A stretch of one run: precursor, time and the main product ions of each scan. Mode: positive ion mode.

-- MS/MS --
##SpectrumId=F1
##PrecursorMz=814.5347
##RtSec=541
m/z (Th)	Intensity
87.044	134
99.080	27
101.097	34
117.092	24
175.133	28
200.119	23
203.126	27
229.143	21
791.535	53
792.034	35
792.548	36
812.062	241
812.560	239
814.538	999

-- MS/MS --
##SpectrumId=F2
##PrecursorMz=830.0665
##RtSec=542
m/z (Th)	Intensity
87.045	173
99.079	126
117.090	221
157.120	148
175.133	190
215.150	134
233.174	180
244.168	180
273.185	155
447.291	161
621.424	164
795.543	188
828.557	190
830.060	999

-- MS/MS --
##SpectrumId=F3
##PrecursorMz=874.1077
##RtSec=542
m/z (Th)	Intensity
175.133	51
215.145	52
233.176	66
365.137	58
371.244	64
587.543	64
593.285	59
737.518	51
871.131	231
871.564	94
871.636	206
872.126	136
872.587	249
874.107	999

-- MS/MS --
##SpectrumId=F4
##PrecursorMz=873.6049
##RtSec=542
m/z (Th)	Intensity
115.077	45
117.091	39
175.133	26
337.110	26
365.130	27
389.252	33
621.411	30
785.519	28
796.546	29
870.627	26
871.129	153
871.560	39
871.620	132
873.604	999

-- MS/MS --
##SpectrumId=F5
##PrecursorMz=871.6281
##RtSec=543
m/z (Th)	Intensity
101.073	203
115.078	166
117.093	359
175.135	359
331.215	215
337.110	209
385.307	194
593.274	255
679.461	240
786.535	261
830.068	169
863.117	212
868.634	157
871.638	999

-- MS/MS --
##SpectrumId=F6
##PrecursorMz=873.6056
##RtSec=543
m/z (Th)	Intensity
117.091	20
175.135	53
233.175	33
447.294	19
505.341	19
594.284	22
679.460	16
863.124	16
870.131	36
870.617	32
871.126	170
871.628	163
872.082	23
873.604	999

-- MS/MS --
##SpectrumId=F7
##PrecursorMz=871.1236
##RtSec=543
m/z (Th)	Intensity
117.091	320
157.105	357
175.131	263
186.124	238
447.297	212
506.338	303
563.386	323
593.268	229
621.422	218
679.465	238
737.503	181
863.123	218
868.659	252
871.123	999

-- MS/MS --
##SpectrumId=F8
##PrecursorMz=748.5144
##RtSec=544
m/z (Th)	Intensity
87.045	189
115.075	73
117.092	88
118.096	61
157.122	164
175.132	96
233.178	116
235.158	68
489.312	71
744.842	112
745.176	190
746.043	219
746.545	240
748.514	999

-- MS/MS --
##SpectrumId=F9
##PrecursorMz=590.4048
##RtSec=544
m/z (Th)	Intensity
587.549	999
588.554	389
590.399	224

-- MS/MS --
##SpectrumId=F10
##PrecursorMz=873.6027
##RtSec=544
m/z (Th)	Intensity
87.045	21
99.082	21
117.090	27
175.134	33
302.209	21
505.338	22
593.276	20
621.423	30
862.613	20
863.122	23
870.615	29
871.126	242
871.629	168
873.605	999

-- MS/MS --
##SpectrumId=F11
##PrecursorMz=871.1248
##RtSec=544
m/z (Th)	Intensity
117.092	478
175.131	305
186.124	159
233.173	341
313.200	162
389.252	175
447.295	248
563.373	243
679.465	216
737.497	182
738.497	234
853.582	178
868.660	168
871.130	999

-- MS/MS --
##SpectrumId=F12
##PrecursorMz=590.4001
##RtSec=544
m/z (Th)	Intensity
310.310	33
587.550	999
588.554	413
590.401	520

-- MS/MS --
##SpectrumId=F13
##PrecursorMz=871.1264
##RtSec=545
m/z (Th)	Intensity
117.091	193
389.254	197
447.288	188
505.343	184
563.369	157
593.271	132
621.424	240
679.463	176
737.508	188
795.542	154
853.584	133
868.657	115
869.154	144
871.129	999

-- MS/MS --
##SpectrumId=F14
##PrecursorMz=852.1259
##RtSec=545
m/z (Th)	Intensity
99.080	221
101.096	242
108.086	230
117.090	999
157.119	276
166.128	164
175.133	888
204.155	182
233.176	700
262.196	403
291.214	304
483.353	164
807.999	439
849.601	177

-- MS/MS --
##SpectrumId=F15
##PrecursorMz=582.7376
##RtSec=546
m/z (Th)	Intensity
81.029	426
117.090	999
175.132	305
186.126	329
215.145	513
233.175	315
247.829	600
282.282	409
302.211	402
380.261	355
389.243	312
409.274	510
447.296	593
553.370	295

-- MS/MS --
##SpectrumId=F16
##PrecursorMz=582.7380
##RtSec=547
m/z (Th)	Intensity
81.031	869
115.076	323
117.094	999
186.126	382
215.142	379
233.178	600
244.166	509
247.830	855
380.247	447
389.259	521
409.267	325
429.279	311
447.292	444
505.339	348

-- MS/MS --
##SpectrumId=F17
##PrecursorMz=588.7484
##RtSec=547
m/z (Th)	Intensity
115.077	228
117.091	999
157.117	288
186.126	828
200.119	228
215.147	384
244.165	452
313.187	252
371.234	376
380.240	376
389.252	628
447.288	260
506.335	220
563.377	719

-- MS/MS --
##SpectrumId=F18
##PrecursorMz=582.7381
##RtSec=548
m/z (Th)	Intensity
81.032	584
99.080	486
117.090	999
175.134	611
186.123	449
244.167	466
247.827	547
273.193	577
313.203	419
389.253	513
409.274	563
438.291	517
447.289	422
505.340	483

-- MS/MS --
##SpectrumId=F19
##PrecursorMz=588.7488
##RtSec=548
m/z (Th)	Intensity
81.031	478
117.090	508
175.134	512
186.133	332
215.145	667
247.827	327
267.179	413
271.151	379
273.188	426
389.252	999
447.295	577
467.309	340
504.335	327
563.378	547

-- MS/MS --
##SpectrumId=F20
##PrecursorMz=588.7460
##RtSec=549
m/z (Th)	Intensity
81.032	821
115.076	544
157.124	527
215.145	722
247.827	544
267.173	716
302.212	821
371.241	677
389.252	999
409.266	610
438.286	516
447.294	710
467.312	488
563.381	660

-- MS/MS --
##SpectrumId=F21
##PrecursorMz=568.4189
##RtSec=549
m/z (Th)	Intensity
108.085	102
117.090	220
137.105	125
175.132	96
281.296	174
282.280	959
283.282	196
299.305	223
309.327	139
310.311	916
311.316	198
327.334	156
565.567	999
566.570	321

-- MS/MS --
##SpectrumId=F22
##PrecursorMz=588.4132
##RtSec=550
m/z (Th)	Intensity
99.080	776
117.091	802
157.102	885
186.127	598
215.146	840
244.163	573
247.833	643
267.178	904
302.212	643
389.251	999
438.296	757
447.290	986
448.298	624
505.338	815

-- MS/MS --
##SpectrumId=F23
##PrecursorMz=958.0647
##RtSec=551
m/z (Th)	Intensity
873.087	35
873.487	42
873.522	51
873.602	999
874.001	33
874.102	919
874.507	38
874.606	554
875.031	35
875.115	169
875.630	37

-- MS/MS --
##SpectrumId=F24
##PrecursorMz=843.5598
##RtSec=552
m/z (Th)	Intensity
81.031	29
87.044	166
117.090	34
229.147	45
820.555	66
821.049	70
821.560	43
840.263	34
840.922	34
841.078	231
841.232	41
841.577	360
841.905	66
843.558	999

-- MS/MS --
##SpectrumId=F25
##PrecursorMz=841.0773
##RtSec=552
m/z (Th)	Intensity
81.030	183
87.044	814
117.093	315
175.136	260
337.102	359
792.040	267
820.560	392
821.050	515
821.556	419
837.082	207
838.604	234
839.120	207
839.575	156
841.080	999

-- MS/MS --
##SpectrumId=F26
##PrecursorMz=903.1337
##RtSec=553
m/z (Th)	Intensity
87.042	81
101.070	93
101.097	66
117.093	120
588.542	66
733.491	62
735.497	65
899.663	106
900.153	135
900.280	83
900.647	290
901.146	123
901.628	214
903.128	999

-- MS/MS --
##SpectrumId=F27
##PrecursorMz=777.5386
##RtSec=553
m/z (Th)	Intensity
87.048	157
101.096	89
157.125	110
186.125	102
229.140	65
338.105	75
371.240	75
496.840	63
693.988	72
736.039	77
775.059	72
775.480	97
775.551	165
777.530	999

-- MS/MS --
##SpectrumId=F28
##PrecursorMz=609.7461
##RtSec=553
m/z (Th)	Intensity
101.071	158
117.094	121
145.093	119
184.890	161
186.124	133
282.276	113
305.877	96
337.076	93
345.317	93
380.016	90
429.822	119
438.285	189
607.490	90
609.746	999

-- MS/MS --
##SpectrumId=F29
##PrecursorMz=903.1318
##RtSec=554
m/z (Th)	Intensity
87.046	40
99.078	41
101.100	37
233.171	54
732.644	38
737.493	58
899.141	41
899.641	70
900.147	248
900.651	207
901.059	38
901.150	160
901.609	196
903.128	999

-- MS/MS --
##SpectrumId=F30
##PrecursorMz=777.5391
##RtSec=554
m/z (Th)	Intensity
81.031	81
87.044	133
101.073	75
200.101	62
264.188	86
418.790	57
661.413	60
664.091	57
693.986	110
757.012	67
763.659	63
775.058	154
775.551	179
777.541	999

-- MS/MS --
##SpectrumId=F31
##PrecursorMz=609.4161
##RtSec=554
m/z (Th)	Intensity
81.032	59
157.127	88
215.145	107
247.834	98
273.188	51
283.269	53
298.207	59
447.291	57
462.717	53
583.923	79
595.842	79
604.395	59
607.358	54
609.417	999

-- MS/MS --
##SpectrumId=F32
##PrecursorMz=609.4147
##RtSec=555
m/z (Th)	Intensity
81.032	104
99.083	70
109.031	60
117.091	82
157.106	116
175.133	118
186.129	113
215.152	62
247.828	72
283.265	79
308.296	72
368.097	74
606.419	89
609.416	999

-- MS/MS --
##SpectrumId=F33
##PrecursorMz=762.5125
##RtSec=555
m/z (Th)	Intensity
81.031	149
99.080	144
101.068	129
101.097	130
117.090	111
157.124	175
167.070	117
215.170	150
235.161	107
737.504	188
740.019	125
760.022	167
760.536	426
762.517	999

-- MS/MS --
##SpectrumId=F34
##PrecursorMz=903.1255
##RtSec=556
m/z (Th)	Intensity
117.091	28
175.136	20
244.162	24
389.254	23
563.378	32
621.412	20
737.498	22
795.530	21
899.144	28
899.607	21
900.145	188
900.650	182
901.153	115
903.126	999

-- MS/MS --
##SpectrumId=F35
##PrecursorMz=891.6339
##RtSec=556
m/z (Th)	Intensity
87.044	356
115.074	412
117.091	786
157.121	484
175.134	999
215.146	574
233.174	510
273.187	540
302.206	481
447.292	540
505.340	569
563.387	510
679.462	420
737.512	423

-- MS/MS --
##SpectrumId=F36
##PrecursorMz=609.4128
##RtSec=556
m/z (Th)	Intensity
81.033	74
101.097	48
117.091	125
175.076	46
186.126	90
215.147	76
233.178	86
244.168	55
247.835	104
255.158	46
313.197	44
505.319	51
577.205	48
609.412	999

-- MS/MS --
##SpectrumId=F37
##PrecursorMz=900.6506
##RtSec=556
m/z (Th)	Intensity
87.042	138
115.074	161
117.091	284
175.130	136
233.177	170
505.336	110
563.383	198
621.411	115
679.457	205
737.503	190
795.561	166
815.540	107
899.128	203
900.652	999

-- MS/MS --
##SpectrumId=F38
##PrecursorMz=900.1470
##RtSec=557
m/z (Th)	Intensity
117.092	147
157.103	94
175.129	108
389.247	195
447.291	169
505.334	176
563.401	100
679.458	134
738.507	81
795.538	156
796.546	109
853.583	96
898.624	83
900.147	999

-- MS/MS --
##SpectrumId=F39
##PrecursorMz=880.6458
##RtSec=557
m/z (Th)	Intensity
87.043	391
99.080	341
101.099	174
108.086	356
115.075	333
117.091	999
137.106	380
157.121	350
175.133	707
204.156	194
233.174	515
262.196	739
291.217	509
349.261	380

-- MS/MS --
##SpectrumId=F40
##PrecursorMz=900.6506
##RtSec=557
m/z (Th)	Intensity
175.135	110
233.174	149
505.333	156
563.374	140
564.381	82
621.423	160
679.460	143
680.465	91
737.497	112
795.541	84
853.586	91
898.169	84
899.130	157
900.646	999

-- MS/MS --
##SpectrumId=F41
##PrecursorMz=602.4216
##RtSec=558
m/z (Th)	Intensity
81.030	463
115.075	603
117.092	999
215.145	517
233.174	348
247.835	488
248.166	466
267.181	405
302.210	472
409.769	380
447.296	440
467.306	536
545.369	358
599.389	396

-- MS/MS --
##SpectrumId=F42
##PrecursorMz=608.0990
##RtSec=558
m/z (Th)	Intensity
81.030	532
87.042	442
117.091	999
175.135	647
186.126	941
215.143	720
215.165	508
311.880	450
380.250	565
390.259	442
447.295	778
506.340	450
563.380	524
605.417	639

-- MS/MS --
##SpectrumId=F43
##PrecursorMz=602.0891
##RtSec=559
m/z (Th)	Intensity
81.030	999
101.096	380
117.090	531
175.132	698
186.126	554
247.830	544
273.188	373
331.206	508
389.253	688
409.268	370
438.290	511
447.298	547
563.378	442
599.734	419

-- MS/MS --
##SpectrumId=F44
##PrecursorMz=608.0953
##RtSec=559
m/z (Th)	Intensity
81.032	536
99.080	414
117.092	999
175.135	446
186.126	472
215.145	855
247.837	873
267.180	805
305.872	549
409.264	621
438.292	396
447.300	419
563.370	580
605.389	576

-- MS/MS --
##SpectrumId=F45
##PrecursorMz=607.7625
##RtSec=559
m/z (Th)	Intensity
117.092	936
175.134	655
215.146	514
244.168	606
247.830	999
248.164	616
273.183	611
302.210	456
305.876	509
371.243	495
389.250	621
409.277	572
447.290	800
505.338	810

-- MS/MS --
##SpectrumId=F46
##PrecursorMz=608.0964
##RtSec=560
m/z (Th)	Intensity
81.031	560
175.135	489
185.116	579
186.124	458
247.833	999
267.177	773
273.189	535
286.860	476
305.876	980
389.247	501
447.292	628
467.314	449
505.333	547
563.376	628

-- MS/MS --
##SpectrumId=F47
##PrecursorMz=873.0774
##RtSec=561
m/z (Th)	Intensity
81.029	31
87.045	116
115.073	44
117.092	57
145.090	31
200.123	58
203.129	80
258.162	72
849.572	83
850.077	45
870.102	328
870.601	321
871.102	153
873.082	999

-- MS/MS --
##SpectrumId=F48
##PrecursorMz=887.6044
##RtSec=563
m/z (Th)	Intensity
117.091	999
175.132	756
215.146	422
233.173	478
244.168	571
273.188	722
302.208	566
447.292	488
505.335	430
621.420	625
679.459	506
737.503	467
853.585	376
887.600	754

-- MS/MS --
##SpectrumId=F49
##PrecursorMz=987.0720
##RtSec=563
m/z (Th)	Intensity
901.619	45
902.136	37
902.626	999
902.952	44
903.024	45
903.131	799
903.628	510
904.137	192
904.617	63

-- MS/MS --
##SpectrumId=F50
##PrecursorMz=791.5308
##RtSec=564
m/z (Th)	Intensity
87.044	431
117.091	490
140.960	179
157.121	190
219.150	167
233.177	225
264.182	241
293.699	155
337.104	245
371.231	183
747.491	159
789.043	222
789.554	451
791.538	999

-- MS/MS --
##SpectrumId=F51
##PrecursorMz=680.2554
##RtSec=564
m/z (Th)	Intensity
243.102	31
337.106	517
338.107	172
339.115	36
365.137	999
366.140	176
367.146	40
677.404	150
677.504	53
678.403	71
678.513	40

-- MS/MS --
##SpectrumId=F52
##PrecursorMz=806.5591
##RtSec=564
m/z (Th)	Intensity
101.092	82
117.091	108
186.121	119
206.150	85
215.146	102
273.201	104
622.431	82
802.594	124
803.535	85
804.077	236
804.569	89
804.616	87
804.698	97
806.556	999

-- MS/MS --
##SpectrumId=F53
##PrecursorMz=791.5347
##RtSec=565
m/z (Th)	Intensity
81.030	71
99.080	117
117.092	77
157.124	194
187.035	92
190.899	151
206.139	174
235.162	134
445.236	122
788.580	71
789.061	230
789.557	435
789.861	71
791.533	999

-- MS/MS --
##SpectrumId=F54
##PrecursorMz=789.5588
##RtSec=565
m/z (Th)	Intensity
99.083	300
124.092	230
157.122	403
190.899	328
206.141	197
291.222	183
747.484	230
785.542	225
786.026	446
786.536	999
787.042	549
787.507	206
787.613	239
789.559	431

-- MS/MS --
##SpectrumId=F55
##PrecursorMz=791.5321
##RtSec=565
m/z (Th)	Intensity
81.031	58
87.043	84
99.078	105
117.092	71
157.124	243
190.902	70
206.142	79
215.163	82
233.171	49
769.034	52
788.543	54
789.066	212
789.548	211
791.535	999

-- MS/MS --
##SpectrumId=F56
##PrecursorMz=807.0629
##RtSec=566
m/z (Th)	Intensity
81.033	68
87.042	227
99.081	113
157.125	87
215.159	95
244.166	71
264.183	92
559.514	68
803.225	80
804.079	158
804.582	234
805.473	95
805.557	204
807.062	999

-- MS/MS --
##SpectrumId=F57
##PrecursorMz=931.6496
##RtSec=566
m/z (Th)	Intensity
115.075	66
117.091	135
233.173	57
337.110	65
357.079	48
503.311	54
505.330	53
679.455	49
737.505	41
738.497	44
853.583	55
929.180	111
929.654	126
931.642	999

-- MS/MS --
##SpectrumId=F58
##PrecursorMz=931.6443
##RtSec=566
m/z (Th)	Intensity
101.070	36
115.076	48
117.090	59
313.205	43
413.274	32
621.421	61
853.585	40
911.601	35
921.670	37
928.156	54
929.158	166
929.649	143
930.113	39
931.647	999

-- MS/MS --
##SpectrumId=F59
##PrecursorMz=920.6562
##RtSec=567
m/z (Th)	Intensity
117.091	429
175.133	400
244.166	182
247.933	461
321.928	237
339.939	184
447.290	196
453.950	199
565.965	370
677.978	999
678.976	229
789.994	910
795.542	201
917.129	254

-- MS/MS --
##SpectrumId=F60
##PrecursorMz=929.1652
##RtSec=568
m/z (Th)	Intensity
99.081	198
117.092	633
175.132	177
233.172	273
246.920	159
261.115	153
313.195	279
389.264	255
563.369	222
679.469	267
680.465	165
911.617	174
927.180	237
929.167	999

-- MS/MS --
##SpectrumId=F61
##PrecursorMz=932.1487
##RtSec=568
m/z (Th)	Intensity
117.091	28
503.313	20
505.346	20
563.378	27
737.509	20
795.543	21
853.597	23
928.165	40
928.666	40
929.168	148
929.669	170
930.168	98
930.637	222
932.149	999

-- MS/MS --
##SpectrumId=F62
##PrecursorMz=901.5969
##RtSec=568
m/z (Th)	Intensity
81.030	35
87.043	162
117.090	59
337.099	55
621.415	36
795.547	56
849.586	42
878.600	69
879.092	59
879.591	42
899.123	187
899.275	57
899.627	252
901.597	999

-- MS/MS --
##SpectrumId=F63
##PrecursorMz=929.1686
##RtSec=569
m/z (Th)	Intensity
99.080	163
117.090	191
175.135	122
429.282	145
447.294	164
505.329	200
563.374	260
619.412	142
621.421	240
679.457	266
737.502	176
911.623	157
927.183	134
929.170	999

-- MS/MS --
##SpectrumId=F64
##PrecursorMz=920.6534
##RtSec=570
m/z (Th)	Intensity
99.080	375
115.077	334
117.091	999
157.122	442
175.133	510
215.146	383
233.174	529
244.166	832
273.187	548
302.209	442
789.990	545
916.623	529
917.128	705
917.626	352

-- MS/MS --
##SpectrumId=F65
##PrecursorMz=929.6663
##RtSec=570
m/z (Th)	Intensity
117.091	180
175.132	129
233.176	129
389.253	379
447.295	284
505.335	206
563.381	152
621.420	223
679.459	246
738.504	204
853.588	124
854.598	139
928.149	156
929.670	999

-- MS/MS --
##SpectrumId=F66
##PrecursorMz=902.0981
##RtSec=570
m/z (Th)	Intensity
87.044	157
99.079	34
145.084	27
200.122	28
233.171	52
337.106	38
850.080	27
878.598	171
879.105	71
879.603	76
899.123	271
899.625	229
900.136	123
902.100	999

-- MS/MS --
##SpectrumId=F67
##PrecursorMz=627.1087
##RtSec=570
m/z (Th)	Intensity
117.091	999
157.118	326
175.132	680
186.126	752
244.168	419
302.207	358
306.208	365
380.242	354
389.253	845
429.288	387
447.288	430
505.335	738
563.372	741
621.422	480

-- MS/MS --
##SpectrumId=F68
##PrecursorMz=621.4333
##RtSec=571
m/z (Th)	Intensity
81.031	425
99.080	425
117.091	999
175.130	346
215.145	296
233.178	408
244.165	289
247.830	369
267.179	350
409.269	347
505.329	328
618.745	299
619.087	298
619.372	412

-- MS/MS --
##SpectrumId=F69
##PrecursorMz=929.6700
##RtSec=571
m/z (Th)	Intensity
117.090	166
389.251	231
447.295	238
505.334	266
563.374	241
621.419	333
679.463	307
737.502	357
795.549	210
796.543	170
853.587	185
911.625	200
928.163	222
929.665	999

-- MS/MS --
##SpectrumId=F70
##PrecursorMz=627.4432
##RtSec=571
m/z (Th)	Intensity
81.031	954
117.091	978
175.133	548
186.123	732
248.162	742
267.176	673
302.208	677
305.871	704
380.248	666
389.256	808
447.291	999
505.334	721
563.377	791
621.425	541

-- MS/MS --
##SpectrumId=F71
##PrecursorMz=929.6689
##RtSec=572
m/z (Th)	Intensity
117.091	93
447.296	96
505.340	70
563.376	157
621.418	123
679.460	170
737.502	159
795.547	119
796.549	67
853.585	95
926.684	83
927.192	100
928.164	147
929.673	999

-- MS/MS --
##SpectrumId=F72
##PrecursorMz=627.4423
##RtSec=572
m/z (Th)	Intensity
99.079	668
117.091	637
186.123	999
244.165	730
247.830	899
267.177	906
273.186	665
302.212	503
305.875	865
325.221	496
389.253	737
505.333	820
563.383	589
621.427	940

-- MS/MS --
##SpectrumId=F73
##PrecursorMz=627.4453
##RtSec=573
m/z (Th)	Intensity
81.032	999
117.091	961
186.125	993
215.144	841
247.831	789
267.177	768
273.183	883
325.220	629
389.249	803
409.271	673
447.293	860
563.383	686
621.422	906
627.441	648

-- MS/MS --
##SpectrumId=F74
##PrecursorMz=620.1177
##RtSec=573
m/z (Th)	Intensity
81.031	477
99.080	460
115.076	391
117.091	999
175.134	496
215.146	477
247.826	659
267.178	401
273.187	534
389.253	583
409.263	752
447.291	897
467.310	488
505.336	509

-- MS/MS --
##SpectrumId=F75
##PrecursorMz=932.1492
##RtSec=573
m/z (Th)	Intensity
117.091	13
447.295	17
505.337	21
563.375	19
621.420	19
679.459	18
737.499	21
795.548	14
853.587	16
929.170	138
929.671	148
930.171	89
930.648	62
932.149	999

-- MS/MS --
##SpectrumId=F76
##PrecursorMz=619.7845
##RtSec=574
m/z (Th)	Intensity
81.031	607
117.092	780
186.126	364
233.179	388
244.170	382
247.832	999
267.179	789
351.229	411
389.248	697
447.293	607
467.311	402
496.336	390
505.334	488
563.377	378

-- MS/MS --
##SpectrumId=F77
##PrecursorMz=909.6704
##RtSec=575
m/z (Th)	Intensity
87.044	318
99.079	314
108.085	339
115.077	258
117.090	936
157.124	304
159.141	191
166.130	234
175.133	999
176.136	199
233.175	689
262.196	350
291.217	294
320.237	268

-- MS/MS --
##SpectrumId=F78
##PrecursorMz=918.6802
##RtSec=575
m/z (Th)	Intensity
117.091	999
175.133	594
186.124	477
215.145	500
244.165	702
273.187	678
302.208	577
505.338	710
621.417	684
679.465	511
737.503	667
795.544	537
916.623	714
917.125	907

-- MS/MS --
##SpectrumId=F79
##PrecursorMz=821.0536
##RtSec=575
m/z (Th)	Intensity
117.091	142
157.125	111
175.127	61
233.180	56
264.181	56
357.239	60
797.558	105
798.042	149
817.056	68
817.658	103
818.077	315
818.584	237
819.069	145
821.054	999

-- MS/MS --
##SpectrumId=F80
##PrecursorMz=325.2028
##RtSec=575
m/z (Th)	Intensity
90.976	99
118.974	44
121.029	44
136.997	42
158.963	99
215.895	54
233.902	81
251.910	81
261.897	65
262.894	51
279.909	190
284.913	60
286.988	52
325.199	999

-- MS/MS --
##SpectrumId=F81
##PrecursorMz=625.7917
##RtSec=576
m/z (Th)	Intensity
117.090	658
186.125	566
228.817	498
247.832	873
248.162	501
267.178	759
389.254	597
409.266	498
409.770	498
438.787	611
447.297	755
505.333	634
563.375	999
621.416	489

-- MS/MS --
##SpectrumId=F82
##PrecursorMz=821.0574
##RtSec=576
m/z (Th)	Intensity
117.091	135
157.121	110
158.123	60
175.133	119
215.165	87
233.177	84
291.217	98
337.101	133
797.547	79
798.056	90
818.077	332
818.577	284
819.088	218
821.052	999

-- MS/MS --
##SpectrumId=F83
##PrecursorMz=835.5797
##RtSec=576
m/z (Th)	Intensity
99.080	148
117.091	154
157.121	141
235.160	121
244.168	94
267.174	98
337.104	186
496.329	121
554.377	105
679.463	105
783.893	111
833.104	108
833.619	175
835.578	999

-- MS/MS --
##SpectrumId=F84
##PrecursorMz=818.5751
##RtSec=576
m/z (Th)	Intensity
117.091	342
157.122	761
233.163	310
337.123	378
764.542	388
768.533	461
797.546	963
798.066	497
798.556	409
814.530	709
815.047	932
815.563	833
816.056	533
818.580	999

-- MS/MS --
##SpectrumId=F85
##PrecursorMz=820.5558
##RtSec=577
m/z (Th)	Intensity
99.080	129
117.093	74
123.051	48
157.122	178
206.138	78
233.178	45
235.159	40
337.108	84
816.595	92
817.070	43
817.703	44
818.076	283
818.578	254
820.552	999

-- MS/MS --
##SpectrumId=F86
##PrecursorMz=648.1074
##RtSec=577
m/z (Th)	Intensity
117.094	36
175.131	47
236.952	30
267.182	53
337.106	999
338.105	131
339.116	30
646.425	43
648.107	395

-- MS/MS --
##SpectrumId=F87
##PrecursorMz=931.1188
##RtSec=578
m/z (Th)	Intensity
175.134	63
505.339	84
563.377	79
621.422	86
679.457	78
737.510	67
795.541	60
853.590	77
907.618	62
908.120	56
928.143	271
928.646	317
929.167	768
931.125	999

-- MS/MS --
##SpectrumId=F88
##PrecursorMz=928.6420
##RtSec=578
m/z (Th)	Intensity
87.044	977
99.082	393
117.091	536
157.124	541
389.250	572
447.297	479
505.332	677
563.378	508
679.459	999
737.526	427
795.539	398
908.112	462
926.155	446
928.654	979

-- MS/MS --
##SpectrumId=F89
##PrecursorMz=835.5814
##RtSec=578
m/z (Th)	Intensity
99.080	108
115.077	117
157.121	143
233.174	148
325.210	74
337.103	104
505.341	79
525.346	82
554.886	77
783.522	82
833.026	86
833.098	82
833.600	136
835.581	999

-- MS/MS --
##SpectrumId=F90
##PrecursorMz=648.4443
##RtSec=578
m/z (Th)	Intensity
337.104	999
338.108	101
646.433	38
648.440	381

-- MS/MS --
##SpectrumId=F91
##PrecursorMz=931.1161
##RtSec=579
m/z (Th)	Intensity
87.043	59
505.338	35
563.379	40
621.418	44
795.539	53
853.580	40
907.623	77
908.122	46
908.624	46
928.142	219
928.642	225
929.161	413
929.577	39
931.124	999

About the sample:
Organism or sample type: Homo sapiens
MS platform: maXis
This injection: material: feces
Project: Danone fermentation study
Tags: fecal, fermentation, fermented foods
